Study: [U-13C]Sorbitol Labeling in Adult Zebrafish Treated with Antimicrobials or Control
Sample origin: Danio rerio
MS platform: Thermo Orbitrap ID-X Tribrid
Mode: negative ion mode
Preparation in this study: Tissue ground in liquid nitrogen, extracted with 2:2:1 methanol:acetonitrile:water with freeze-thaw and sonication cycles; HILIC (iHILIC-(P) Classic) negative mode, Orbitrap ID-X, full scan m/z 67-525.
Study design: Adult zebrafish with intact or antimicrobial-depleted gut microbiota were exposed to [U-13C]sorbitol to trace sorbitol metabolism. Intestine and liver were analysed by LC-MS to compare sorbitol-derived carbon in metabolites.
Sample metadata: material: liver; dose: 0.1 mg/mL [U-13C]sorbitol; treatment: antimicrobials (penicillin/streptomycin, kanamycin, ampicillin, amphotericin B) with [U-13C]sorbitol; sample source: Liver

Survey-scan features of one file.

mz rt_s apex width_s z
113.024 118 3.9e3 6 -
116.930 118 3.8e3 6 -
888.575 118 3.5e3 9 -
96.970 118 8.5e4 11 -
78.959 118 4.7e4 14 -
180.033 118 3.8e4 6 -
100.933 118 1.7e4 17 -
135.030 118 8.0e3 6 -
174.956 118 7.9e3 10 -
501.289 118 6.6e3 10 1
817.579 118 5.9e3 13 -
213.186 118 5.1e3 6 -
101.061 118 4.4e3 8 -
114.936 118 4.4e3 7 -
481.247 118 3.3e3 5 -
531.276 119 4.8e4 5 1
121.031 119 1.6e4 6 -
87.009 119 1.2e4 21 -
76.970 119 6.4e3 6 -
269.248 119 5.5e3 7 -
242.147 119 4.7e3 8 -
80.917 119 4.5e3 14 -
835.533 119 4.0e3 17 -
411.098 119 3.7e3 7 -
197.081 119 3.4e3 12 -
532.313 119 1.7e4 3 -
234.080 119 1.5e4 18 -
169.098 119 1.2e4 20 -
289.101 119 1.1e4 13 -
115.040 119 7.2e3 4 -
94.990 119 6.6e3 11 -
132.923 119 6.1e3 8 -
99.045 119 6.0e3 9 -
123.980 119 6.0e3 10 -
83.025 119 5.2e3 3 -
496.269 119 4.4e3 14 -
241.072 119 4.1e3 6 -
538.314 119 3.5e3 5 -
840.575 119 3.3e3 7 -
270.101 120 4.1e4 22 1
362.164 120 7.5e3 13 -
170.996 120 6.9e3 15 -
605.407 120 5.8e3 8 -
350.164 120 4.6e3 4 -
546.282 120 4.5e3 6 -
866.586 120 4.3e3 23 -
174.898 120 4.0e3 6 -
99.008 120 3.9e3 6 -
172.098 120 3.8e3 16 -
110.025 120 3.3e3 17 -
217.003 120 8.5e4 16 1
151.043 120 3.0e4 4 -
156.001 120 2.5e4 21 -
436.283 120 1.7e4 15 -
187.061 120 5.9e3 3 -
532.340 120 5.9e3 7 -
437.267 120 5.7e3 10 -
223.020 120 5.6e3 11 -
138.020 120 5.4e3 9 -
215.092 120 4.9e3 9 -
626.346 120 4.3e3 15 -
305.115 120 4.2e3 10 -
172.901 120 3.8e3 7 -
181.061 120 3.3e3 18 -
613.303 121 2.3e4 13 -
135.971 121 5.4e3 15 -
189.076 121 4.2e3 18 -
215.128 121 3.9e3 8 -
330.138 121 2.4e4 18 -
156.998 121 1.9e4 20 -
141.020 121 1.3e4 11 -
201.025 121 1.1e4 18 -
479.297 121 8.4e3 13 -
350.098 121 6.3e3 11 -
335.087 121 5.0e3 9 -
252.054 121 4.5e3 8 -
111.009 121 4.3e3 6 -
806.497 121 3.9e3 15 -
183.992 121 3.2e3 10 -
213.076 121 3.2e3 9 -
112.051 122 1.9e4 20 -
136.991 122 1.4e4 10 -
334.133 122 4.9e3 10 -
147.066 122 4.5e3 9 -
454.284 122 3.9e3 12 -
229.108 122 3.8e3 4 -
102.056 122 3.6e3 4 -
227.201 122 1.2e4 26 -
116.035 122 7.3e3 8 -
531.351 122 7.2e3 5 -
546.319 122 5.9e3 8 -
161.045 122 5.1e3 6 -
248.581 122 5.0e3 5 -
492.309 122 3.4e3 10 -
143.035 123 4.8e4 19 -
207.059 123 4.6e4 16 -
500.296 123 1.0e4 13 -
524.278 123 8.9e3 16 -
80.974 123 7.4e3 8 -
504.310 123 7.2e3 3 -
185.154 123 5.8e3 8 -
331.141 123 5.4e3 16 -
495.329 123 4.4e3 13 -
512.268 123 4.4e3 2 -
202.026 123 4.3e3 11 -
749.531 123 3.6e3 11 -
74.025 123 3.3e3 5 -
791.543 123 3.7e4 12 -
349.106 123 2.5e4 20 -
142.020 123 2.2e4 22 -
177.092 123 8.0e3 5 -
166.054 123 7.7e3 8 -
599.320 123 6.3e3 9 -
429.080 123 6.1e3 5 -
193.052 123 5.0e3 11 -
72.993 123 4.4e3 9 -
881.518 123 4.1e3 16 -
421.226 123 3.9e3 17 -
816.554 123 3.5e3 18 -
774.543 123 3.4e3 11 -
220.064 123 2.5e4 17 1
524.300 123 2.4e4 17 1
294.179 123 2.2e4 26 -
304.112 123 2.0e4 12 -
228.033 123 1.5e4 20 -
500.285 123 1.1e4 5 -
614.306 123 8.9e3 12 -
328.122 123 7.3e3 7 -
167.071 123 6.1e3 15 -
85.999 123 5.7e3 14 -
376.144 123 5.0e3 8 -
255.087 123 4.8e3 16 -
253.218 123 4.8e3 5 -
163.040 123 4.6e3 6 -
437.287 123 3.8e3 17 -
543.300 123 3.7e3 9 -
302.220 123 3.5e3 10 -
132.951 123 3.4e3 13 -
355.187 123 3.4e3 20 -
509.345 123 3.4e3 12 -
180.030 124 2.3e4 21 -
121.031 124 1.8e4 5 -
240.969 124 7.7e3 10 -
390.294 124 6.9e3 21 -
236.105 124 6.3e3 9 -
381.191 124 5.3e3 9 -
256.065 124 4.2e3 10 -
440.211 124 4.2e3 5 -
462.299 124 3.7e3 14 -
259.580 124 3.7e3 4 -
531.318 124 8.2e4 8 1
531.324 124 7.3e4 12 1
105.970 124 1.2e4 17 -
156.005 124 1.0e4 20 -
397.186 124 8.1e3 10 -
127.040 124 5.3e3 17 -
105.019 124 5.3e3 18 -
185.082 125 1.8e4 21 -
792.548 125 1.1e4 7 1
128.010 125 6.0e3 4 -
254.049 125 5.9e3 9 -
157.006 125 5.9e3 21 -
120.035 125 4.9e3 5 -
423.221 125 4.7e3 9 -
160.076 125 4.0e3 18 -
248.973 125 3.7e4 20 -
788.523 125 2.1e4 12 1
73.030 125 1.9e4 2 -
531.263 125 1.5e4 18 -
115.077 125 1.4e4 3 -
129.092 125 1.1e4 17 -
548.298 125 1.0e4 17 -
396.348 125 9.6e3 19 -
441.224 125 9.3e3 25 -
776.523 125 8.9e3 9 1
102.056 125 6.5e3 21 -
236.096 125 6.4e3 4 -
84.009 125 5.9e3 14 -
221.154 125 5.5e3 22 -
118.918 125 4.6e3 15 -
124.007 125 4.4e3 6 -
158.082 125 4.3e3 7 -
467.298 125 3.9e3 12 -
99.008 125 3.9e3 6 -
353.216 125 3.6e3 12 -
245.048 126 1.0e4 14 -
98.025 126 5.3e3 7 -
619.288 126 3.5e3 4 -
171.103 126 7.1e4 22 -
790.539 126 6.4e4 12 -
746.513 126 2.1e4 10 -
765.526 126 1.8e4 12 -
766.538 126 1.5e4 11 1
99.020 126 7.7e3 14 -
280.086 126 5.4e3 9 -
531.370 126 4.9e3 5 -
272.097 126 4.0e3 11 -
141.055 126 3.8e3 5 -
762.508 127 1.0e5 12 1
786.508 127 1.4e4 14 1
